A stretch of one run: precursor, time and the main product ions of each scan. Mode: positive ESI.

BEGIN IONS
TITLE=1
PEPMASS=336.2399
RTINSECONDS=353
93.0748 16
105.0395 51
107.0934 22
109.1071 22
121.0737 16
133.1086 17
135.1243 26
145.1114 16
149.0669 43
177.1393 15
193.0990 18
195.1118 17
197.0239 19
208.1449 15
215.0331 63
221.1286 25
230.0907 32
231.1028 16
245.0840 16
247.0970 38
259.0968 19
259.1892 17
294.2585 88
336.2412 100
END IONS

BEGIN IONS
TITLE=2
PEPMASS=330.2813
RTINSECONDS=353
81.0743 7
91.0601 3
93.0747 7
95.0904 6
105.0392 25
107.0921 6
109.1072 7
119.0902 4
125.1018 4
133.1080 4
139.1207 3
147.1222 4
149.0674 100
149.1404 4
150.0695 5
155.0784 3
217.0856 4
229.0865 6
231.1045 4
247.0974 11
END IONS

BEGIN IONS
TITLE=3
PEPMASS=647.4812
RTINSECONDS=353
333.2199 4
335.2361 100
336.2395 18
337.1221 66
337.2526 18
338.1252 9
338.2562 3
355.1966 8
END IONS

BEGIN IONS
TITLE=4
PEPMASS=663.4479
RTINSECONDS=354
227.1405 8
229.0880 6
247.0981 14
269.1191 10
273.1161 6
285.1145 8
287.1309 13
321.1271 8
321.2209 23
335.2372 20
336.2391 6
337.1214 14
337.2477 7
347.2039 5
349.2184 21
351.2025 32
351.2306 33
353.2174 41
365.1535 15
369.2138 100
370.2174 20
371.1700 9
371.2285 71
372.2318 10
387.2223 31
389.2375 6
661.4205 8
663.4423 18
END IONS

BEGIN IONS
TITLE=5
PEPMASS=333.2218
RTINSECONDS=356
105.0389 30
149.0675 100
150.0713 13
197.0219 4
215.0335 4
229.0867 5
247.0989 4
331.2059 3
333.2207 10
END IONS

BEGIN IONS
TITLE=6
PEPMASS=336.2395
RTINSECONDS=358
79.0588 33
81.0740 30
91.0585 25
105.0395 100
106.0466 27
119.0903 29
121.1069 29
149.0712 46
150.0684 51
179.0097 34
179.0785 30
195.1105 30
197.0233 30
215.0713 25
229.0860 32
243.0979 25
247.0978 93
285.0786 27
294.2593 93
318.2563 28
336.2383 69
END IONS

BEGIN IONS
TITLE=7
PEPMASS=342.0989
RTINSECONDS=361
77.0430 3
95.0540 6
105.0388 100
106.0424 7
149.0670 65
150.0704 6
150.9913 20
163.0832 7
169.0025 8
177.0081 3
194.9840 4
195.0197 10
212.9942 16
221.0013 4
231.0059 5
239.0112 20
240.0150 3
257.0238 3
265.0257 4
283.0400 19
284.0424 4
END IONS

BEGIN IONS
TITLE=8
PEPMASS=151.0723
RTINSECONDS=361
77.0429 27
95.0540 35
96.0573 4
105.0402 100
106.0434 17
149.0672 19
END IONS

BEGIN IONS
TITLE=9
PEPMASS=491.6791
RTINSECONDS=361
105.0388 42
106.0423 4
149.0670 63
150.0705 7
179.0106 4
184.0821 5
197.0218 7
215.0331 12
267.0665 6
285.0782 10
334.1127 100
335.1159 12
345.0816 3
371.0979 14
389.1093 10
475.1293 30
476.1325 9
END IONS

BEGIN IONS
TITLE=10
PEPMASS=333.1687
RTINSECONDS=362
105.0387 31
149.0670 100
150.0703 10
197.0218 4
215.0327 6
END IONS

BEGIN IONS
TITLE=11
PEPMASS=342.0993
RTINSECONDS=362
77.0432 4
95.0537 6
105.0389 100
106.0421 9
149.0672 65
150.0708 7
150.9917 21
163.0838 7
169.0028 9
177.0073 4
194.9840 5
195.0199 9
212.9948 17
221.0005 4
231.0060 7
239.0121 21
257.0231 3
265.0267 6
283.0400 22
284.0423 3
END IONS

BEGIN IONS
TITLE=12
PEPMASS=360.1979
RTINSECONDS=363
105.0386 33
149.0672 100
150.0711 15
163.0841 3
201.1591 4
217.1542 4
END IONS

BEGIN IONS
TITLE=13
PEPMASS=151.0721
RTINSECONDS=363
77.0430 27
78.0465 3
95.0541 37
96.0575 4
105.0405 100
106.0432 16
149.0673 16
END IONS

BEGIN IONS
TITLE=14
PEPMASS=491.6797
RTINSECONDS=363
105.0389 45
106.0425 3
149.0671 67
150.0707 7
179.0108 4
197.0215 8
215.0332 12
267.0673 8
285.0781 10
334.1132 100
335.1158 13
345.0817 3
371.0986 14
389.1096 10
475.1298 31
476.1331 9
END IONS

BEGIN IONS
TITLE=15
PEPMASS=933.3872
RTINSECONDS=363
469.0698 9
619.2545 100
620.2581 36
621.2562 11
637.2660 11
638.2704 4
END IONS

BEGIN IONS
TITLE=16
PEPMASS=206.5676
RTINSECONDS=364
77.0433 22
95.0545 32
105.0402 100
106.0427 12
117.0072 4
150.9919 23
161.0003 18
169.0065 10
179.0116 40
184.0163 3
194.9810 4
197.0230 65
198.0278 4
201.0105 3
END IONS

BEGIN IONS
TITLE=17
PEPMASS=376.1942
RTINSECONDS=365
105.0389 22
149.0676 100
150.0707 11
END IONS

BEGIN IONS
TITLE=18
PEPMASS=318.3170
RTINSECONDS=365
95.0907 3
105.0393 48
106.0426 26
149.0673 100
150.0709 88
151.0739 7
END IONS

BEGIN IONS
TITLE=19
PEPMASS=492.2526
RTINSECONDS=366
104.1125 4
105.0390 50
106.0427 5
149.0679 76
150.0712 6
179.0102 3
184.0838 22
197.0225 7
215.0335 12
267.0674 9
285.0779 10
326.1813 13
326.6822 5
334.1143 100
335.1174 12
335.1862 10
335.6864 4
337.2232 4
345.0811 3
355.2342 16
371.1004 13
373.2453 27
374.2497 5
389.1104 11
391.2565 5
475.1308 26
476.1367 6
END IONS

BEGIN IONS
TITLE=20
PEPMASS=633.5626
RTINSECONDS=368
83.0909 3
97.1075 4
105.0387 5
149.0675 100
150.0702 8
151.1190 4
155.1510 4
245.2379 9
253.2651 4
263.2514 12
264.2538 4
279.2463 5
281.2622 23
282.2678 5
299.2734 18
300.2800 4
315.1359 3
319.2053 6
321.2198 5
334.1134 4
337.1208 27
338.1238 5
END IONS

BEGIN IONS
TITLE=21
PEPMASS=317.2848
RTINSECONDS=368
105.0391 37
106.0425 3
149.0674 100
150.0708 10
END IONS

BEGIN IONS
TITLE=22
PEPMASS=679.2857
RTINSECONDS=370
337.1212 53
338.1245 10
365.1541 100
366.1580 21
367.1644 3
367.2272 5
677.4749 5
END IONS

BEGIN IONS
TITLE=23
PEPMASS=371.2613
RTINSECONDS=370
79.0602 10
81.0753 12
83.0897 34
93.0743 11
97.1061 61
98.1113 8
105.0383 25
107.0910 30
109.1056 20
121.1083 12
125.1022 100
127.1185 30
135.0885 16
149.0676 59
153.0981 7
171.1103 13
179.0109 7
189.0524 7
189.1208 31
201.1595 7
227.0705 23
227.1385 7
245.0819 58
263.0934 42
264.0979 7
285.0794 8
319.1208 18
371.2606 27
END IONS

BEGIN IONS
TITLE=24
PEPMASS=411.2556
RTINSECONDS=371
70.0684 4
105.0404 3
107.0917 3
121.1063 3
127.1199 3
133.0725 3
133.1102 4
149.0674 13
167.1110 3
215.0341 5
245.0645 4
263.0905 4
335.1764 4
411.2564 100
END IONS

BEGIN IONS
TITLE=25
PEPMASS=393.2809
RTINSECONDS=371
83.0887 5
96.0503 6
105.0381 8
119.0928 6
131.0891 7
149.0667 11
215.0325 7
227.1395 7
247.1011 11
391.2314 7
391.2605 13
393.2801 100
END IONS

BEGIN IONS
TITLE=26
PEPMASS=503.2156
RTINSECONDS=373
105.0392 11
121.0341 4
149.0674 100
150.0699 9
193.0964 5
282.0981 6
361.2903 4
371.2020 4
373.2441 4
389.2198 4
501.3626 5
END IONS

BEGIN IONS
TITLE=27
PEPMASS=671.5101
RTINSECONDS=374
247.0967 3
261.1153 4
337.1205 3
355.2334 22
356.2373 4
371.2268 9
373.2445 100
374.2478 20
375.2493 3
391.2555 36
392.2609 6
669.3629 9
669.4884 4
671.5101 19
END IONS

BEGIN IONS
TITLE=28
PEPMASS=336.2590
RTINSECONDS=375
93.0745 7
95.0523 7
95.0922 11
105.0392 95
106.0425 11
121.1074 5
137.1376 5
149.0665 100
149.1403 6
150.0720 24
151.0763 12
179.0107 16
197.0216 43
203.1105 5
213.0911 5
215.0327 48
216.0369 8
217.0866 8
229.0849 9
231.0999 15
233.0787 5
245.0883 7
245.1251 5
247.0975 18
261.1130 11
267.0714 12
285.0785 17
325.2303 5
END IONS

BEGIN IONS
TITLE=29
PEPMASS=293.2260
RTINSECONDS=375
79.0598 5
81.0754 10
91.0582 7
93.0744 7
95.0545 54
95.0908 8
105.0762 8
107.0537 7
107.0908 4
119.0910 7
121.0707 7
121.1084 5
123.0859 5
131.0906 6
133.1068 5
135.0872 5
135.1249 5
145.1094 11
147.0883 5
149.1044 10
151.1196 54
152.1231 7
159.1252 5
163.1194 16
165.1351 12
215.0317 5
223.1445 9
293.2258 100
END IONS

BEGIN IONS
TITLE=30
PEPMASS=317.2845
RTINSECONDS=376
105.0392 39
149.0673 100
150.0712 11
END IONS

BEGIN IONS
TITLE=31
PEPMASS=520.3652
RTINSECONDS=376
105.0386 6
125.0049 5
149.0673 14
163.0857 7
184.0827 100
185.0867 6
227.1404 3
233.0828 3
261.1241 3
337.2920 16
517.3413 8
518.3126 4
518.3413 4
END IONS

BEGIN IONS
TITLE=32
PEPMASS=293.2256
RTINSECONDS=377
81.0375 6
95.0540 20
95.0888 4
105.0746 5
119.0909 4
121.0709 6
133.1075 4
149.1053 5
151.1190 100
152.1225 13
165.1361 8
177.1352 5
197.0201 4
215.0314 4
293.2261 42
END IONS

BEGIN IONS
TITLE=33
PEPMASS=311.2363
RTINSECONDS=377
67.0589 4
79.0575 4
81.0737 7
83.0916 4
93.0743 4
95.0533 5
95.0910 7
105.0384 50
107.0917 4
109.0669 3
109.1071 9
121.1070 4
123.0868 4
123.1228 3
125.1004 4
133.1076 4
135.0866 4
135.1230 4
139.1188 4
141.1338 5
149.0671 100
151.1192 6
197.0206 3
215.0683 3
233.0815 4
247.2178 3
293.2269 28
294.2311 3
END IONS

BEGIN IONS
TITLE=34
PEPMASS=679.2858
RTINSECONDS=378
231.0438 4
245.0593 6
337.1210 45
337.2511 10
338.1234 10
365.1540 100
365.2448 7
366.1568 25
367.1654 4
367.2619 5
369.1911 11
387.2007 6
END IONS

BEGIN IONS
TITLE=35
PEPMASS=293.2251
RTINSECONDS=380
79.0591 3
81.0754 3
91.0595 2
95.0536 6
95.0905 2
107.0539 3
119.0931 3
121.0697 5
131.0910 3
135.1227 2
145.1065 2
149.1016 4
151.0896 3
151.1190 11
159.1249 2
163.1179 2
164.1261 3
165.1344 8
166.1391 2
177.1324 4
179.0110 2
193.0112 3
197.0192 4
215.0337 5
237.1589 3
247.0962 2
275.2150 2
293.2252 100
END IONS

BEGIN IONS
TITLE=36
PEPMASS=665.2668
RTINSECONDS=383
337.1204 71
338.1246 15
351.1369 100
352.1405 21
371.2268 5
END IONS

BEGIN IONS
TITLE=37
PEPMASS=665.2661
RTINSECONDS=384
337.1205 78
338.1248 14
351.1367 100
352.1406 23
353.1400 3
371.2259 6
END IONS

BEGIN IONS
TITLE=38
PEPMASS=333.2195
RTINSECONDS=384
105.0386 27
149.0667 100
150.0699 11
331.2027 5
333.2184 4
END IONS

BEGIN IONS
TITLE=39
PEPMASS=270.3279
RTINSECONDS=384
95.0909 2
105.0401 3
158.1975 38
159.2032 2
270.3291 100
END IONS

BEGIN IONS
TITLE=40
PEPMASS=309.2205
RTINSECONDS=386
119.0906 3
123.0508 13
151.1192 4
165.0988 24
179.1152 6
193.1315 100
194.1356 12
263.2125 4
END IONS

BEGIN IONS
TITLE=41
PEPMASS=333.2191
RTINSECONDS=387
105.0389 31
149.0670 100
150.0704 12
215.0325 4
331.2042 7
333.2166 8
END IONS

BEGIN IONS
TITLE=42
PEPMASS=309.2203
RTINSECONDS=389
123.0500 5
151.1181 4
165.0988 100
166.1021 9
179.1152 11
193.1311 11
263.2117 4
291.2074 3
END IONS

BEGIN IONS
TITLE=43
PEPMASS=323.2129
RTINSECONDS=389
109.0101 10
137.0062 100
138.0083 4
155.0184 12
211.0831 4
END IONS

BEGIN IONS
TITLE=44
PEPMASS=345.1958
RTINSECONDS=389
105.0387 100
106.0418 3
163.0834 91
164.0875 10
215.0559 5
233.0669 4
289.1311 12
345.1967 26
END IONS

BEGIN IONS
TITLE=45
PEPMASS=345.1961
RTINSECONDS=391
105.0387 100
106.0415 4
163.0832 89
164.0875 10
291.1051 4
345.1984 5
END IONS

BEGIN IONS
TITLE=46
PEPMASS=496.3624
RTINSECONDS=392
86.1024 5
104.1119 17
125.0052 8
184.0821 100
185.0822 4
258.1221 4
293.2265 3
313.2882 6
478.3528 6
496.3636 22
END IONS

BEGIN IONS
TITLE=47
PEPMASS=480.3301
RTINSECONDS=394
83.0905 6
95.0896 10
105.0374 6
109.1065 9
121.1075 7
123.0859 6
125.1033 6
133.1100 7
135.1235 8
139.1185 5
140.1501 6
149.0685 5
159.1248 8
167.1141 7
175.1583 7
289.1925 5
291.2142 5
293.2216 13
308.3096 10
334.1125 6
335.2078 6
339.3050 100
340.3114 23
352.2610 7
464.3543 8
477.2890 9
477.3392 11
480.3245 8
END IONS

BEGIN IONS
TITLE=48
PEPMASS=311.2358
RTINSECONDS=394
79.0597 6
81.0744 4
83.0537 3
91.0591 5
93.0745 6
95.0915 5
105.0386 43
107.0900 6
109.1064 7
111.0492 21
119.0910 6
121.0706 3
123.0854 5
125.0652 27
135.0862 7
139.0817 7
147.1228 4
149.0665 100
149.1009 5
153.0617 6
153.0990 5
165.0988 13
179.1156 7
193.1307 9
223.1240 3
247.0990 4
247.2188 9
251.2102 5
END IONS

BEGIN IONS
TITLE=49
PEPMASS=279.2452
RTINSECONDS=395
67.0584 31
79.0581 15
81.0745 84
83.0906 4
91.0585 9
93.0745 22
95.0904 100
96.0919 5
107.0902 19
109.0688 5
109.1066 32
117.0751 5
119.0893 6
121.1061 13
123.1233 8
131.0906 14
135.0861 4
135.1231 16
137.1390 7
145.1069 5
147.1234 4
149.1051 8
149.1389 12
159.1253 10
173.1404 7
187.1561 4
215.0307 8
279.2453 6
END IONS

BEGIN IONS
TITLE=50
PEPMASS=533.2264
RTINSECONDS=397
105.0387 87
106.0420 7
149.0674 3
163.0831 80
164.0876 9
197.0212 5
215.0337 15
359.0947 4
362.1453 82
363.1491 9
364.1450 4
399.1311 11
400.1330 3
503.1612 100
504.1649 30
505.1668 7
521.1716 14
531.3351 4
531.3844 7
END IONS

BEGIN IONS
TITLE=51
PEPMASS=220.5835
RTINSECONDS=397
77.0426 23
81.0383 5
95.0543 26
105.0394 94
106.0404 6
117.0050 5
132.9780 8
136.9800 5
148.9979 5
150.9907 51
151.9957 8
160.9992 13
169.0027 31
179.0098 43
197.0222 69
198.0234 10
202.0335 6
209.0342 6
215.0331 100
216.0376 9
END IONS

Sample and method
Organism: Homo sapiens
Mass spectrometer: maXis
Preparation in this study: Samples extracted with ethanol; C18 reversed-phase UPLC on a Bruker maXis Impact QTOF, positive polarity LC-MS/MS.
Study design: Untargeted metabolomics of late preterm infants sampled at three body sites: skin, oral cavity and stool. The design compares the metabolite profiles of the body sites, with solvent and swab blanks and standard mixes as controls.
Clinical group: healthy late preterm infant
Material: oral cavity swab
Method: C18 RP-UPLC maXis Impact positive mode
Keywords: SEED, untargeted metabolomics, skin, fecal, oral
